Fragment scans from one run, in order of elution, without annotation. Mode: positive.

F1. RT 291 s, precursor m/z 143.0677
<peaks>
- 143.069 (100)
- 125.086 (15)
- 98.101 (15)
- 85.064 (12)
</peaks>

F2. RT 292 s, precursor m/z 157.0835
<peaks>
- 157.082 (100)
- 139.037 (7)
- 133.972 (6)
- 101.065 (6)
- 98.098 (7)
- 95.080 (8)
</peaks>

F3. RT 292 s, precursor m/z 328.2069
<peaks>
- 328.209 (100)
- 311.178 (6)
- 310.227 (4)
- 291.191 (5)
- 275.152 (4)
- 273.127 (7)
- 268.170 (5)
- 267.271 (4)
- 267.117 (4)
- 267.019 (5)
- 259.132 (4)
- 229.139 (5)
- 228.005 (4)
- 213.109 (4)
- 203.072 (5)
- 200.019 (4)
- 190.056 (3)
- 170.107 (5)
- 167.995 (6)
- 161.036 (6)
- 155.077 (9)
- 153.010 (6)
</peaks>

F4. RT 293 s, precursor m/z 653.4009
<peaks>
- 653.402 (100)
- 625.419 (5)
- 555.346 (6)
- 554.328 (11)
- 526.334 (10)
- 509.217 (4)
- 508.080 (4)
- 457.285 (4)
- 455.266 (19)
- 455.185 (4)
- 428.272 (6)
- 427.270 (13)
- 389.047 (4)
- 373.235 (5)
- 359.200 (5)
- 358.213 (10)
- 342.183 (22)
- 340.116 (4)
- 245.131 (18)
- 233.169 (6)
- 217.139 (8)
- 205.090 (5)
</peaks>

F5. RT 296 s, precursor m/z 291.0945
<peaks>
- 291.098 (100)
- 289.165 (2)
- 289.139 (1)
- 280.903 (1)
- 275.212 (2)
- 273.180 (2)
- 250.106 (1)
- 249.157 (1)
- 246.180 (2)
- 244.135 (1)
- 244.109 (2)
- 233.072 (1)
- 232.132 (1)
- 169.084 (4)
- 145.122 (1)
- 137.059 (1)
- 120.083 (1)
- 84.957 (2)
</peaks>

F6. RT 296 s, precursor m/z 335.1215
<peaks>
- 335.121 (100)
- 333.281 (4)
- 333.157 (6)
- 318.214 (3)
- 317.196 (2)
- 281.193 (4)
- 280.229 (4)
- 277.105 (3)
- 275.128 (4)
- 265.076 (4)
- 239.143 (2)
- 236.095 (3)
- 235.116 (3)
- 223.170 (3)
- 213.145 (5)
- 195.176 (4)
- 187.149 (5)
- 181.087 (5)
- 178.044 (3)
- 177.133 (4)
- 174.131 (3)
- 109.104 (4)
</peaks>

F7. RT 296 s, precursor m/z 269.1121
<peaks>
- 267.160 (14)
- 253.182 (12)
- 250.191 (7)
- 247.227 (9)
- 229.218 (9)
- 216.035 (5)
- 213.041 (5)
- 201.121 (7)
- 192.104 (19)
- 187.153 (8)
- 153.011 (30)
- 152.015 (17)
- 151.016 (100)
- 145.120 (10)
- 124.998 (20)
- 123.084 (17)
- 90.027 (17)
- 89.061 (28)
- 89.026 (14)
</peaks>

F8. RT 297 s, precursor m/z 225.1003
<peaks>
- 225.103 (100)
- 207.093 (9)
- 206.935 (6)
- 206.080 (4)
- 191.048 (5)
- 177.954 (4)
- 169.092 (8)
- 165.088 (6)
- 99.120 (7)
- 97.062 (9)
</peaks>

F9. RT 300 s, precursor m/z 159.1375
<peaks>
- 159.136 (100)
- 125.000 (5)
- 123.157 (3)
- 123.113 (35)
- 115.990 (9)
- 103.070 (3)
- 98.094 (5)
- 89.061 (21)
</peaks>

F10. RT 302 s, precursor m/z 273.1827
<peaks>
- 273.181 (100)
- 255.135 (8)
- 233.128 (11)
- 196.130 (7)
- 196.085 (13)
- 195.138 (13)
- 187.125 (11)
- 177.163 (15)
- 167.069 (9)
- 121.094 (5)
- 109.098 (12)
</peaks>

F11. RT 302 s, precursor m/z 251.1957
<peaks>
- 249.090 (4)
- 234.986 (4)
- 234.194 (15)
- 233.190 (100)
- 233.098 (4)
- 232.077 (6)
- 223.046 (5)
- 211.069 (5)
- 175.126 (4)
- 160.123 (3)
- 159.116 (4)
- 136.061 (2)
- 135.116 (2)
- 121.084 (6)
</peaks>

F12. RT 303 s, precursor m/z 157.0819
<peaks>
- 157.085 (100)
- 139.098 (4)
- 114.121 (2)
- 98.062 (8)
</peaks>

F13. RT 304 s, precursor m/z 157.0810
<peaks>
- 157.083 (100)
- 97.071 (10)
</peaks>

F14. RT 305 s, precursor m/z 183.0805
<peaks>
- 183.081 (100)
- 165.055 (11)
- 165.025 (9)
- 159.975 (10)
- 115.052 (10)
- 105.038 (26)
</peaks>

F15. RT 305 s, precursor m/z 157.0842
<peaks>
- 157.086 (100)
- 133.973 (7)
- 98.097 (4)
</peaks>

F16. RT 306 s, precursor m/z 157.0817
<peaks>
- 157.085 (100)
- 110.066 (6)
- 97.069 (2)
</peaks>

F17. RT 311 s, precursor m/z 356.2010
<peaks>
- 356.205 (100)
- 354.218 (6)
- 337.395 (7)
- 321.168 (6)
- 319.236 (5)
- 314.150 (7)
- 313.107 (5)
- 311.062 (13)
- 309.171 (9)
- 300.162 (9)
- 283.149 (7)
- 264.232 (9)
- 251.094 (9)
- 233.104 (9)
- 212.145 (8)
- 201.062 (8)
- 199.070 (6)
- 196.119 (9)
- 131.080 (13)
- 121.098 (9)
</peaks>

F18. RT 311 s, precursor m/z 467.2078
<peaks>
- 465.284 (25)
- 465.237 (21)
- 435.191 (15)
- 426.290 (15)
- 397.093 (20)
- 351.199 (23)
- 333.033 (15)
- 327.152 (15)
- 320.146 (100)
- 302.140 (18)
- 285.249 (17)
- 284.929 (14)
- 266.113 (15)
- 260.233 (20)
- 257.167 (17)
- 253.180 (16)
- 239.122 (16)
- 207.099 (17)
- 195.047 (25)
- 181.080 (15)
- 173.137 (14)
- 171.134 (17)
</peaks>

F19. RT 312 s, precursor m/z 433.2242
<peaks>
- 414.955 (59)
- 397.281 (53)
- 343.234 (56)
- 341.035 (100)
- 337.240 (73)
- 320.151 (46)
- 316.136 (54)
- 313.191 (49)
- 309.210 (59)
- 293.155 (94)
- 291.123 (74)
- 286.808 (54)
- 272.161 (49)
- 269.098 (71)
- 268.137 (76)
- 256.045 (64)
- 227.125 (47)
- 192.102 (69)
- 179.079 (53)
- 119.087 (70)
- 103.042 (69)
- 99.048 (87)
</peaks>

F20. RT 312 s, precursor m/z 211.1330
<peaks>
- 195.104 (35)
- 193.158 (91)
- 183.137 (49)
- 171.109 (100)
- 154.113 (68)
- 150.185 (16)
- 139.128 (80)
- 138.132 (97)
- 103.025 (68)
</peaks>

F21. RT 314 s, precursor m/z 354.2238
<peaks>
- 354.222 (10)
- 331.283 (2)
- 317.252 (2)
- 313.159 (2)
- 241.145 (2)
- 208.161 (16)
- 207.160 (100)
- 201.125 (2)
- 197.149 (2)
- 195.129 (2)
- 193.103 (11)
- 192.102 (91)
- 189.148 (4)
- 189.078 (2)
- 169.017 (2)
- 151.101 (4)
- 145.127 (2)
- 133.084 (2)
- 133.073 (2)
- 105.069 (11)
- 102.094 (4)
- 89.059 (10)
</peaks>

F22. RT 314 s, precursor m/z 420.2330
<peaks>
- 420.236 (100)
- 398.123 (2)
- 385.193 (3)
- 384.188 (3)
- 357.117 (1)
- 353.108 (3)
- 316.126 (3)
- 302.192 (2)
- 294.080 (3)
- 280.146 (3)
- 255.158 (3)
- 254.121 (2)
- 247.024 (1)
- 245.030 (4)
- 205.054 (3)
</peaks>

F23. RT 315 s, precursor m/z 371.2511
<peaks>
- 356.241 (7)
- 355.231 (8)
- 354.228 (76)
- 351.211 (7)
- 345.243 (7)
- 335.123 (6)
- 312.139 (7)
- 253.221 (7)
- 237.100 (7)
- 225.108 (7)
- 207.158 (87)
- 198.102 (6)
- 193.109 (12)
- 192.102 (100)
- 192.071 (8)
- 186.074 (7)
- 174.098 (10)
- 151.092 (7)
- 147.110 (8)
- 145.116 (9)
- 133.042 (6)
- 105.065 (8)
</peaks>

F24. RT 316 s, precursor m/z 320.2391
<peaks>
- 303.228 (8)
- 303.194 (8)
- 303.132 (14)
- 301.220 (11)
- 284.218 (8)
- 277.080 (5)
- 261.104 (8)
- 215.079 (11)
- 208.159 (35)
- 207.162 (82)
- 188.055 (12)
- 185.072 (8)
- 183.129 (11)
- 181.117 (13)
- 159.121 (14)
- 158.118 (100)
- 151.093 (14)
- 101.100 (12)
- 89.059 (10)
</peaks>

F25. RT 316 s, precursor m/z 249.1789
<peaks>
- 233.198 (36)
- 201.090 (45)
- 193.054 (54)
- 192.075 (26)
- 179.100 (14)
- 158.109 (54)
- 137.086 (100)
- 135.102 (88)
</peaks>

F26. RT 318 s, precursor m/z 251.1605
<peaks>
- 251.162 (100)
- 249.184 (25)
- 233.208 (10)
- 233.188 (11)
- 218.060 (13)
- 216.186 (12)
- 216.021 (12)
- 211.096 (9)
- 205.083 (9)
- 193.046 (9)
- 191.070 (14)
- 173.122 (12)
- 158.118 (12)
- 153.057 (11)
- 135.102 (9)
- 95.086 (13)
</peaks>

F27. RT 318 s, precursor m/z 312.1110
<peaks>
- 312.113 (100)
- 310.233 (16)
- 277.209 (4)
- 275.130 (9)
- 251.120 (7)
- 235.162 (4)
- 235.141 (4)
- 231.022 (13)
- 214.069 (13)
- 213.065 (22)
- 213.040 (11)
- 199.164 (10)
- 186.076 (28)
- 185.070 (23)
- 179.088 (17)
- 167.059 (35)
- 162.140 (17)
</peaks>

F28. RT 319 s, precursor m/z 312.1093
<peaks>
- 312.110 (100)
- 295.255 (8)
- 279.192 (17)
- 277.212 (8)
- 269.311 (11)
- 265.174 (23)
- 255.045 (12)
- 251.164 (8)
- 251.100 (10)
- 249.231 (11)
- 214.084 (15)
- 213.065 (32)
- 204.187 (9)
- 197.073 (7)
- 195.101 (6)
- 189.162 (6)
- 186.071 (21)
- 185.071 (42)
- 169.125 (13)
- 167.060 (31)
- 137.061 (15)
- 85.101 (12)
</peaks>

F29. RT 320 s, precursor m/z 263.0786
<peaks>
- 263.082 (100)
- 261.099 (3)
- 258.228 (1)
- 248.186 (3)
- 247.152 (1)
- 227.030 (5)
- 214.071 (6)
- 213.072 (13)
- 198.948 (5)
- 195.073 (4)
- 194.116 (6)
- 185.075 (28)
- 185.052 (8)
- 168.829 (1)
- 168.066 (5)
- 167.060 (11)
- 167.035 (6)
- 155.015 (6)
- 123.115 (6)
- 99.138 (1)
</peaks>

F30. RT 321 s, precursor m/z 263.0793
<peaks>
- 263.082 (100)
- 249.063 (2)
- 249.030 (2)
- 247.120 (3)
- 245.140 (3)
- 227.103 (3)
- 216.029 (3)
- 214.063 (4)
- 214.042 (3)
- 213.065 (10)
- 208.094 (3)
- 207.094 (3)
- 193.068 (3)
- 185.073 (32)
- 168.042 (3)
- 167.060 (13)
- 167.031 (2)
- 158.069 (3)
- 154.164 (2)
- 151.016 (2)
- 134.941 (3)
- 128.956 (2)
</peaks>

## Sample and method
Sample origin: Staphylococcus aureus
Acquired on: maXis
Preparation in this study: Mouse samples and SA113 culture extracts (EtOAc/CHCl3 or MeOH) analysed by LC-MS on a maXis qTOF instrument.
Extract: ethyl acetate/chloroform
Strain: SA113
Title: Staphylococcus aureus SA113 - Mice atopic dermatitis experiments
Keywords: atopic dermatitis, Staphylococcus aureus
